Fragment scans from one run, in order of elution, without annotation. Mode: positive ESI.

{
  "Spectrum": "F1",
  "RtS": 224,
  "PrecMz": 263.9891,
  "data": [[133.050, 204], [138.989, 145], [142.064, 134], [146.024, 178], [154.066, 152], [158.087, 167], [159.067, 160], [167.077, 141], [169.064, 167], [170.069, 167], [172.077, 167], [174.098, 175], [180.918, 167], [184.075, 160], [185.085, 509], [186.083, 130], [187.019, 126], [187.062, 468], [197.961, 182], [198.045, 163], [202.072, 167], [202.090, 163], [203.086, 182], [205.132, 204], [212.069, 134], [213.077, 999], [214.086, 141], [215.090, 171], [216.098, 160], [228.099, 379], [229.109, 175], [245.120, 189], [249.046, 141], [249.064, 368], [249.093, 130], [251.041, 137]]
}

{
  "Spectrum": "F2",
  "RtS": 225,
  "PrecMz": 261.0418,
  "data": [[124.041, 453], [145.846, 58], [150.088, 593], [168.976, 418], [184.074, 465], [185.045, 325], [187.062, 511], [188.136, 105], [191.239, 58], [202.083, 616], [203.093, 139], [212.076, 441], [213.084, 964], [213.956, 453], [214.082, 999], [219.072, 453], [228.101, 871], [244.276, 116], [249.059, 534], [249.140, 128]]
}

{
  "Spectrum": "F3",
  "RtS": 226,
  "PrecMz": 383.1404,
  "data": [[114.105, 360], [131.078, 414], [132.076, 360], [133.075, 387], [144.078, 360], [158.097, 477], [162.007, 405], [166.163, 360], [169.087, 414], [173.088, 342], [180.086, 360], [181.089, 351], [182.092, 405], [184.098, 468], [195.108, 342], [198.090, 432], [198.112, 477], [199.993, 369], [205.109, 549], [207.092, 540], [208.093, 486], [210.130, 405], [212.099, 396], [212.115, 360], [222.046, 423], [227.005, 369], [238.122, 342], [238.162, 477], [271.954, 342], [279.192, 369], [302.030, 432], [311.736, 360], [318.229, 405], [327.207, 999], [328.216, 819], [366.268, 495]]
}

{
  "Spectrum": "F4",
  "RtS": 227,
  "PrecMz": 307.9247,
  "data": [[97.990, 186], [104.063, 186], [134.937, 49], [138.956, 125], [153.020, 109], [178.926, 162], [183.899, 133], [186.089, 121], [187.061, 303], [192.982, 142], [195.983, 222], [197.082, 105], [199.066, 627], [200.066, 182], [202.085, 178], [212.076, 133], [213.078, 602], [214.088, 999], [214.148, 73], [214.247, 81], [215.086, 154], [215.139, 77], [215.922, 65], [228.099, 328], [229.097, 178], [249.967, 129], [293.008, 202], [295.004, 158]]
}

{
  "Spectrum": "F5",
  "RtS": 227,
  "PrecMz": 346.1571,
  "data": [[123.990, 912], [131.101, 695], [135.117, 521], [139.114, 536], [159.064, 637], [162.063, 492], [176.002, 405], [176.152, 550], [177.126, 695], [186.912, 767], [202.098, 478], [281.245, 840], [286.062, 550], [294.909, 565], [314.914, 376], [329.203, 434], [330.284, 999]]
}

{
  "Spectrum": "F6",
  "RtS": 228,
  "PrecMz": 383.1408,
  "data": [[109.909, 321], [112.991, 380], [124.112, 380], [128.879, 380], [131.074, 321], [134.974, 358], [134.999, 321], [138.125, 306], [140.104, 321], [143.059, 388], [144.082, 999], [148.153, 388], [156.137, 321], [158.097, 693], [159.099, 336], [161.051, 470], [161.820, 388], [165.076, 358], [169.085, 395], [170.104, 351], [183.155, 373], [196.110, 336], [205.133, 589], [207.079, 313], [209.101, 373], [209.130, 447], [210.128, 403], [214.122, 328], [217.276, 485], [220.106, 336], [239.137, 433], [303.124, 336], [311.220, 343], [312.199, 351], [327.200, 880], [339.264, 380]]
}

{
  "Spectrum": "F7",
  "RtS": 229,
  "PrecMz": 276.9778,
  "data": [[101.128, 292], [101.954, 263], [103.052, 240], [105.034, 292], [119.053, 228], [130.071, 216], [131.017, 216], [133.027, 187], [134.031, 228], [141.069, 216], [145.030, 228], [147.045, 275], [157.085, 292], [158.057, 245], [159.041, 275], [161.021, 514], [161.041, 199], [162.030, 286], [163.050, 350], [163.179, 251], [165.015, 263], [171.047, 275], [175.039, 269], [185.065, 222], [189.016, 783], [194.026, 280], [203.070, 275], [213.054, 280], [213.159, 362], [216.031, 222], [216.848, 275], [217.048, 999], [218.048, 205], [219.019, 199], [241.050, 304], [259.128, 234]]
}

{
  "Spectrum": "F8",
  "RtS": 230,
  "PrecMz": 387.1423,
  "data": [[99.045, 69], [124.063, 72], [133.041, 82], [137.980, 76], [140.968, 80], [158.094, 80], [159.147, 65], [170.103, 74], [176.949, 98], [177.055, 123], [178.116, 161], [179.125, 74], [182.071, 102], [191.096, 89], [195.095, 69], [200.918, 80], [202.085, 63], [202.113, 65], [205.130, 999], [206.135, 127], [207.101, 69], [207.135, 87], [215.806, 78], [223.139, 71], [264.141, 83], [266.956, 111], [269.022, 74], [275.098, 89], [287.147, 67], [288.860, 60], [307.213, 60], [319.078, 89], [331.023, 63], [383.278, 67], [384.271, 72], [385.268, 250]]
}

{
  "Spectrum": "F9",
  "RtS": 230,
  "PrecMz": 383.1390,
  "data": [[118.064, 740], [120.076, 395], [131.081, 381], [135.136, 316], [144.080, 999], [145.088, 280], [156.138, 345], [157.085, 316], [157.140, 316], [158.097, 618], [162.086, 323], [164.142, 388], [165.112, 316], [167.083, 295], [170.109, 374], [183.141, 302], [184.104, 287], [185.108, 453], [186.090, 295], [187.054, 366], [200.106, 309], [209.171, 309], [210.129, 510], [212.111, 338], [214.125, 330], [220.109, 603], [221.101, 582], [222.129, 309], [239.165, 316], [246.134, 323], [275.937, 302], [284.160, 295], [325.168, 309], [327.214, 898], [328.216, 345], [345.322, 309]]
}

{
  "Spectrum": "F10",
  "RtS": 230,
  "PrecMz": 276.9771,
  "data": [[103.044, 144], [105.042, 160], [107.038, 136], [117.017, 124], [120.048, 209], [128.857, 165], [133.031, 305], [134.039, 197], [135.038, 173], [137.072, 177], [141.884, 140], [143.048, 169], [147.038, 152], [149.022, 269], [149.949, 120], [151.062, 136], [159.080, 140], [161.020, 269], [171.042, 165], [175.041, 189], [175.051, 265], [176.036, 185], [177.057, 193], [187.068, 197], [187.861, 205], [188.964, 180], [189.016, 947], [198.925, 136], [203.079, 136], [207.021, 160], [213.054, 152], [216.939, 136], [217.049, 999], [218.045, 124], [241.049, 116], [261.119, 213]]
}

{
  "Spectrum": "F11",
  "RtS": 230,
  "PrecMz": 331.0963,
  "data": [[115.958, 835], [146.079, 704], [161.081, 688], [189.047, 557], [230.002, 508], [253.219, 917], [280.075, 852], [292.913, 999], [298.004, 557], [304.220, 655], [304.908, 966], [313.101, 508]]
}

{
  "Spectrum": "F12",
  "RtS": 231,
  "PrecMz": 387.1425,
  "data": [[102.879, 68], [132.077, 72], [139.081, 79], [144.094, 129], [160.042, 81], [162.083, 66], [162.207, 94], [165.148, 74], [167.023, 79], [167.139, 79], [167.827, 90], [177.052, 81], [178.120, 391], [179.124, 118], [184.115, 63], [186.918, 76], [189.093, 83], [195.065, 85], [196.070, 65], [196.137, 109], [197.236, 90], [201.014, 81], [202.082, 63], [203.985, 81], [205.130, 999], [205.822, 98], [206.133, 83], [207.124, 72], [208.107, 87], [240.077, 81], [244.927, 101], [252.874, 129], [307.164, 79], [328.226, 66], [384.263, 100], [385.277, 138]]
}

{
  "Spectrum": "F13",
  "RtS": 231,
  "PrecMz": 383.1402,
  "data": [[96.081, 322], [110.926, 302], [128.049, 329], [128.113, 362], [135.907, 295], [144.083, 999], [152.106, 335], [156.140, 503], [157.091, 342], [158.097, 462], [159.105, 375], [161.082, 315], [164.117, 295], [166.160, 550], [170.102, 369], [175.095, 329], [179.964, 342], [183.090, 322], [183.148, 409], [193.135, 295], [194.157, 308], [196.108, 308], [196.784, 322], [205.126, 737], [208.114, 443], [210.084, 302], [210.122, 342], [225.075, 302], [238.114, 342], [254.158, 369], [257.037, 348], [263.071, 329], [293.214, 436], [327.203, 912], [328.204, 382], [365.252, 295]]
}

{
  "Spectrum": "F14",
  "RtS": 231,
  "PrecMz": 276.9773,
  "data": [[100.074, 79], [105.040, 122], [115.052, 77], [121.040, 111], [128.072, 99], [131.054, 114], [133.026, 201], [142.073, 88], [145.027, 279], [147.049, 139], [149.029, 109], [151.035, 77], [151.939, 88], [155.999, 79], [159.044, 71], [161.023, 274], [161.059, 66], [161.982, 71], [162.212, 69], [173.034, 94], [175.071, 94], [176.060, 126], [181.961, 77], [187.067, 101], [189.016, 570], [189.058, 84], [190.019, 103], [194.201, 81], [199.052, 105], [200.932, 73], [203.070, 77], [213.049, 101], [216.075, 84], [217.006, 71], [217.049, 999], [219.052, 101]]
}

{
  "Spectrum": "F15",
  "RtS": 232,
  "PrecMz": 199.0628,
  "data": [[101.942, 350], [106.989, 450], [113.967, 260], [138.965, 500], [139.956, 470], [147.012, 470], [154.912, 410], [156.957, 999], [171.044, 440], [174.974, 370]]
}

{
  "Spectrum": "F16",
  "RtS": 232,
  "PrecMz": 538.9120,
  "data": [[133.088, 301], [133.162, 54], [158.946, 140], [164.839, 27], [165.038, 124], [202.818, 177], [233.073, 172], [250.982, 27], [260.961, 43], [266.140, 172], [266.985, 81], [278.110, 86], [279.722, 236], [279.902, 172], [281.040, 999], [282.051, 483], [283.041, 183], [284.050, 59], [287.006, 242], [292.978, 258], [295.100, 193], [299.045, 349], [321.047, 140], [321.083, 188], [323.044, 215], [341.232, 129], [354.956, 392], [356.079, 258], [362.848, 204], [393.882, 242], [394.193, 27], [434.249, 75], [435.245, 54], [537.340, 242], [538.906, 81]]
}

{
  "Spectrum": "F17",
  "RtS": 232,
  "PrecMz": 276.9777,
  "data": [[105.034, 228], [107.052, 107], [115.053, 118], [116.062, 131], [131.047, 105], [132.136, 115], [133.030, 335], [134.032, 149], [145.034, 120], [145.983, 107], [159.042, 118], [160.040, 128], [161.023, 173], [161.059, 128], [174.075, 118], [175.036, 332], [177.020, 107], [185.059, 97], [187.030, 112], [187.071, 105], [189.018, 918], [190.022, 167], [191.028, 112], [192.986, 136], [200.044, 97], [203.088, 112], [207.030, 123], [208.024, 102], [213.051, 167], [217.052, 999], [219.031, 186], [219.053, 120], [231.072, 125], [234.951, 112], [241.046, 105], [247.112, 123]]
}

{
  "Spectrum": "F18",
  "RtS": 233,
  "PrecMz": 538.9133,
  "data": [[130.999, 200], [154.057, 190], [156.945, 295], [173.078, 247], [188.915, 166], [205.132, 133], [246.981, 105], [256.046, 205], [256.836, 124], [279.147, 205], [281.038, 999], [281.139, 90], [282.035, 143], [283.346, 67], [284.164, 114], [285.020, 86], [291.104, 105], [295.692, 95], [297.032, 195], [298.884, 86], [317.849, 138], [323.050, 319], [324.383, 124], [329.934, 147], [338.858, 176], [358.019, 147], [359.048, 138], [397.235, 162], [405.866, 71], [432.157, 114], [447.858, 195], [449.118, 181], [465.002, 86], [496.771, 147], [529.916, 119], [537.326, 314]]
}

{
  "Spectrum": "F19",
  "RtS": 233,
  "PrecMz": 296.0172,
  "data": [[115.052, 569], [129.072, 514], [133.031, 625], [133.037, 833], [140.055, 805], [142.066, 194], [149.029, 583], [161.026, 402], [167.062, 458], [185.064, 250], [189.018, 999], [199.971, 500], [203.088, 638], [213.087, 527], [217.040, 555], [217.048, 347], [217.057, 625], [218.048, 486], [220.205, 472], [241.043, 375], [241.745, 402], [263.268, 722], [267.093, 555], [268.089, 749], [268.112, 514], [269.130, 541], [286.999, 291], [292.913, 541], [294.035, 916], [294.101, 902]]
}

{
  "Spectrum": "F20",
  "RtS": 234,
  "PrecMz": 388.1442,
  "data": [[101.948, 49], [102.867, 58], [108.060, 53], [116.142, 68], [145.066, 60], [149.028, 109], [152.146, 125], [160.806, 93], [175.085, 92], [175.187, 23], [177.055, 68], [178.121, 232], [179.126, 86], [191.906, 95], [195.068, 68], [197.111, 45], [205.130, 999], [206.048, 64], [206.131, 191], [206.180, 49], [207.109, 82], [228.107, 99], [228.161, 88], [229.070, 76], [230.162, 60], [295.125, 105], [307.108, 76], [337.881, 92], [383.804, 43], [385.264, 68], [386.244, 58], [386.284, 74]]
}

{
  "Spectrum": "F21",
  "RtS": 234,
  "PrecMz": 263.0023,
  "data": [[103.057, 266], [118.913, 266], [119.045, 279], [125.961, 169], [128.059, 246], [129.070, 188], [132.051, 201], [135.099, 260], [139.166, 305], [141.069, 285], [146.995, 246], [147.043, 298], [153.031, 227], [156.144, 370], [159.057, 311], [160.910, 285], [171.039, 246], [171.978, 136], [175.040, 999], [176.044, 623], [181.057, 195], [183.085, 208], [185.054, 234], [189.008, 208], [196.907, 240], [199.032, 214], [199.088, 234], [203.031, 688], [203.072, 318], [205.132, 285], [217.086, 208], [227.072, 208], [228.074, 208], [245.071, 285], [245.093, 363], [245.177, 175]]
}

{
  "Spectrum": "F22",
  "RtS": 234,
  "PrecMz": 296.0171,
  "data": [[115.055, 627], [116.056, 980], [120.020, 587], [123.081, 921], [139.885, 411], [140.049, 646], [145.097, 999], [151.126, 627], [152.962, 842], [167.062, 627], [168.064, 744], [168.984, 587], [169.077, 842], [178.092, 803], [185.918, 685], [186.785, 627], [190.017, 607], [204.070, 685], [208.116, 196], [215.073, 725], [217.042, 705], [233.973, 685], [241.040, 548], [241.813, 607], [257.964, 999], [277.086, 587], [294.093, 784]]
}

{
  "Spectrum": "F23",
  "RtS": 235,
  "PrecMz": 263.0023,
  "data": [[115.057, 129], [119.045, 139], [122.990, 148], [124.030, 126], [126.863, 129], [129.074, 123], [131.051, 142], [132.083, 123], [133.025, 129], [133.071, 151], [134.147, 117], [143.086, 126], [144.968, 139], [145.066, 145], [146.190, 154], [147.043, 230], [153.067, 132], [157.065, 126], [163.030, 129], [167.026, 151], [171.008, 145], [175.011, 129], [175.038, 999], [176.041, 274], [184.051, 158], [185.059, 129], [186.062, 139], [187.057, 139], [189.061, 161], [203.037, 148], [203.071, 161], [217.084, 249], [227.068, 293], [245.077, 145], [246.080, 120], [248.137, 132]]
}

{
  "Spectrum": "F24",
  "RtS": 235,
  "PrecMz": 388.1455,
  "data": [[95.911, 175], [106.021, 135], [128.115, 104], [135.043, 131], [150.124, 165], [154.935, 145], [158.102, 182], [175.224, 64], [177.049, 101], [178.119, 390], [179.124, 131], [181.926, 178], [191.017, 158], [191.069, 175], [193.941, 205], [194.954, 151], [196.128, 57], [196.865, 50], [205.130, 999], [206.137, 182], [207.138, 148], [211.269, 81], [212.912, 111], [231.947, 141], [238.891, 188], [240.728, 61], [244.921, 141], [262.007, 91], [319.046, 87], [340.652, 124], [367.294, 128], [385.274, 222], [386.265, 91]]
}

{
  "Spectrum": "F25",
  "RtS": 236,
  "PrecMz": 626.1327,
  "data": [[133.087, 718], [142.072, 88], [156.948, 631], [190.239, 823], [202.048, 596], [210.148, 596], [265.158, 631], [305.847, 754], [315.201, 596], [347.141, 578], [350.877, 245], [365.130, 508], [383.356, 981], [396.918, 666], [398.852, 420], [416.772, 789], [418.888, 298], [454.720, 718], [464.255, 596], [491.233, 315], [518.759, 561], [528.583, 999], [540.117, 578], [572.733, 683], [593.631, 175]]
}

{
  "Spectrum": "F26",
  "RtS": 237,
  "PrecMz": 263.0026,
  "data": [[97.996, 140], [107.048, 147], [128.059, 137], [129.065, 154], [131.083, 130], [133.057, 112], [138.987, 144], [139.934, 193], [147.043, 337], [148.054, 210], [153.066, 154], [155.078, 333], [156.136, 186], [158.059, 179], [159.042, 102], [169.067, 161], [171.039, 260], [171.081, 147], [174.069, 88], [175.040, 999], [176.037, 130], [178.115, 123], [181.060, 147], [183.093, 140], [185.060, 123], [187.005, 168], [189.017, 305], [189.058, 116], [190.019, 133], [199.039, 154], [199.085, 175], [203.035, 158], [203.073, 140], [217.093, 137], [227.074, 123], [245.077, 112]]
}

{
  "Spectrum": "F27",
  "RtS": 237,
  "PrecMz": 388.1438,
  "data": [[141.905, 59], [149.024, 151], [149.080, 16], [159.099, 68], [167.046, 62], [175.923, 56], [177.015, 65], [178.119, 332], [179.127, 61], [187.182, 13], [196.131, 117], [205.129, 999], [205.831, 16], [205.914, 58], [206.137, 350], [206.860, 15], [207.141, 47], [208.133, 13], [210.105, 61], [225.042, 59], [228.155, 49], [241.896, 72], [255.114, 56], [274.907, 56], [301.909, 55], [311.986, 43], [327.199, 67], [329.204, 61], [332.850, 32], [345.063, 43], [385.268, 67], [386.285, 47]]
}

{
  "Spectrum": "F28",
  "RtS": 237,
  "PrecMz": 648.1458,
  "data": [[102.073, 844], [133.085, 517], [144.079, 930], [173.998, 655], [223.094, 620], [236.097, 827], [305.175, 689], [307.956, 637], [312.197, 413], [321.040, 603], [326.095, 482], [335.971, 86], [375.004, 569], [375.197, 689], [376.829, 551], [394.902, 655], [404.059, 551], [404.936, 603], [409.168, 586], [444.004, 706], [448.895, 637], [450.883, 775], [453.020, 293], [629.672, 999], [646.135, 500]]
}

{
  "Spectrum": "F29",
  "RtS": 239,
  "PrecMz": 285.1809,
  "data": [[101.076, 139], [121.064, 197], [122.975, 389], [152.989, 215], [178.121, 470], [180.929, 285], [187.139, 93], [192.016, 168], [205.131, 999], [206.142, 157], [206.917, 157], [212.108, 232], [214.131, 221], [230.101, 197], [236.072, 250], [246.109, 203]]
}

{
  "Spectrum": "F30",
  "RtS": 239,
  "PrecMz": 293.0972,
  "data": [[97.868, 210], [114.090, 248], [114.149, 158], [115.006, 338], [117.962, 421], [153.057, 473], [175.063, 278], [184.118, 68], [184.816, 38], [187.057, 278], [193.127, 458], [194.088, 999], [195.087, 248], [196.092, 248], [206.980, 248], [207.092, 323], [210.090, 285], [212.097, 308], [213.089, 233], [228.074, 278], [248.121, 173], [257.114, 330], [284.929, 203]]
}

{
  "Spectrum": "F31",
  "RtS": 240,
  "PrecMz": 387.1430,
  "data": [[104.000, 15], [120.081, 17], [125.834, 20], [133.077, 19], [144.109, 16], [145.097, 21], [147.101, 17], [151.133, 20], [159.099, 17], [160.080, 24], [177.229, 16], [178.078, 20], [178.120, 263], [179.123, 31], [180.116, 18], [182.100, 38], [185.945, 20], [194.129, 17], [196.120, 20], [197.099, 21], [202.215, 21], [204.764, 19], [205.131, 999], [206.133, 161], [223.139, 19], [240.160, 29], [250.185, 20], [269.031, 20], [299.207, 20], [303.051, 20], [305.172, 15], [329.211, 16], [360.777, 19], [368.232, 18], [384.273, 84], [385.276, 57]]
}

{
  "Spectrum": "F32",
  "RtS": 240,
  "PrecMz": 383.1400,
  "data": [[107.971, 157], [128.105, 141], [136.112, 138], [143.073, 235], [144.047, 141], [144.080, 349], [154.127, 235], [156.138, 227], [157.087, 144], [157.141, 144], [158.095, 631], [159.101, 240], [167.075, 284], [172.077, 146], [178.125, 206], [180.156, 138], [182.098, 342], [182.170, 141], [184.156, 175], [187.992, 154], [195.104, 175], [196.111, 209], [197.123, 138], [199.125, 151], [205.130, 999], [208.113, 141], [210.132, 305], [215.151, 144], [238.126, 230], [239.157, 159], [255.807, 138], [292.171, 167], [301.152, 138], [309.188, 177], [327.202, 457], [328.210, 284]]
}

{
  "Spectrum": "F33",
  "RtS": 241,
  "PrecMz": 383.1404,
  "data": [[132.081, 198], [136.109, 232], [144.082, 360], [145.086, 128], [145.103, 169], [146.091, 146], [156.143, 172], [157.088, 373], [158.097, 736], [159.099, 154], [169.086, 185], [170.097, 291], [173.083, 148], [174.090, 128], [182.096, 247], [185.111, 169], [194.157, 178], [195.098, 135], [196.111, 189], [198.084, 171], [205.128, 152], [206.134, 130], [208.107, 195], [210.131, 141], [211.129, 154], [212.112, 182], [212.141, 133], [220.108, 180], [226.124, 161], [226.153, 124], [236.129, 145], [237.130, 163], [238.125, 256], [239.126, 146], [327.206, 999], [328.212, 126]]
}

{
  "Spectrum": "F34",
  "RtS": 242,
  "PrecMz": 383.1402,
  "data": [[121.093, 160], [131.075, 236], [136.110, 195], [138.121, 217], [143.070, 209], [144.078, 619], [145.088, 217], [157.086, 209], [158.097, 817], [159.101, 282], [160.108, 185], [164.111, 318], [164.141, 233], [166.864, 163], [170.092, 377], [172.108, 174], [174.086, 304], [182.095, 258], [184.114, 242], [194.098, 233], [194.154, 190], [196.110, 282], [198.089, 185], [208.112, 195], [210.130, 271], [211.101, 214], [211.130, 190], [222.127, 206], [238.118, 385], [238.180, 201], [239.152, 228], [241.171, 174], [247.121, 212], [311.209, 255], [327.202, 999], [328.206, 415]]
}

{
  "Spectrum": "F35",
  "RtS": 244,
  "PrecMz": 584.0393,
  "data": [[103.109, 256], [139.074, 372], [148.078, 240], [152.055, 356], [167.067, 147], [195.063, 573], [196.058, 225], [202.085, 999], [203.090, 302], [206.960, 318], [211.790, 163], [213.084, 318], [214.792, 271], [219.919, 186], [228.103, 240], [229.106, 201], [244.087, 132], [246.103, 271], [253.080, 248], [255.817, 186], [308.009, 217], [332.869, 271], [340.116, 240], [343.877, 178], [398.923, 271], [407.033, 209], [415.944, 349], [417.040, 248], [420.837, 279], [492.822, 155], [538.227, 155], [548.736, 318], [566.213, 209]]
}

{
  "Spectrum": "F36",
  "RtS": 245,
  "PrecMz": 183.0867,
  "data": [[97.078, 407], [97.967, 213], [97.992, 250], [100.892, 416], [101.949, 999], [112.983, 407], [113.960, 370], [115.051, 416], [116.933, 351], [128.050, 324], [132.963, 444], [135.942, 518], [141.006, 416], [142.967, 268], [159.957, 231]]
}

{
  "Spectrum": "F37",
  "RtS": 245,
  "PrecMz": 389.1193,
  "data": [[103.956, 832], [149.029, 791], [178.117, 853], [201.107, 749], [205.132, 957], [234.753, 104], [242.083, 999], [265.005, 187], [301.892, 624], [310.056, 770], [348.154, 562], [386.292, 541]]
}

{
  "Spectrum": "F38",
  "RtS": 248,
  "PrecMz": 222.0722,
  "data": [[101.952, 999], [118.941, 375], [127.000, 520], [143.822, 385], [152.954, 427], [154.024, 666], [187.084, 531], [214.052, 302]]
}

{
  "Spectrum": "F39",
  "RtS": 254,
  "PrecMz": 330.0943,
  "data": [[96.086, 66], [98.097, 167], [101.950, 136], [103.059, 195], [105.067, 150], [105.986, 150], [109.088, 115], [109.102, 111], [110.097, 139], [111.097, 164], [118.046, 139], [122.097, 115], [124.113, 153], [124.991, 143], [132.887, 80], [135.119, 139], [138.001, 122], [139.144, 150], [146.036, 268], [152.145, 477], [153.152, 226], [161.062, 999], [161.099, 73], [162.063, 313], [170.152, 143], [171.156, 101], [184.107, 160], [191.030, 164], [202.084, 132], [219.181, 157], [233.845, 108], [241.178, 143], [245.073, 157], [245.120, 167], [263.905, 94], [301.158, 143]]
}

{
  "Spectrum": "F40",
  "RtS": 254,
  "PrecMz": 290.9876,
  "data": [[96.131, 344], [102.089, 222], [103.052, 100], [108.149, 444], [125.067, 477], [129.071, 455], [133.024, 389], [136.951, 377], [141.071, 411], [143.045, 355], [157.059, 533], [160.133, 566], [161.025, 533], [162.035, 278], [162.930, 366], [169.022, 344], [186.062, 355], [189.016, 999], [190.046, 466], [191.027, 344], [201.022, 266], [214.055, 322], [214.947, 178], [217.054, 422], [217.059, 278], [218.016, 544], [234.046, 400], [241.055, 455], [241.822, 233], [270.865, 400]]
}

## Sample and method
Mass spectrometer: maXis
Preparation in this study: Compounds diluted from 10 mM DMSO stock into methanol to 10 µM; Kinetex C18 column, 7 min water-acetonitrile gradient with 0.1% formic acid, Bruker maXis qTOF, positive ESI, data-dependent MS/MS.
Run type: standard
Extract: methanol
Method: Bruker maXis qTOF, C18, positive ESI, data-dependent MS/MS
Material: 8,8-Dimethyl-10H-pyrano[2,3-f]chromen-2,9-dione
Data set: Pretwick Phytochemical Library (NIH)
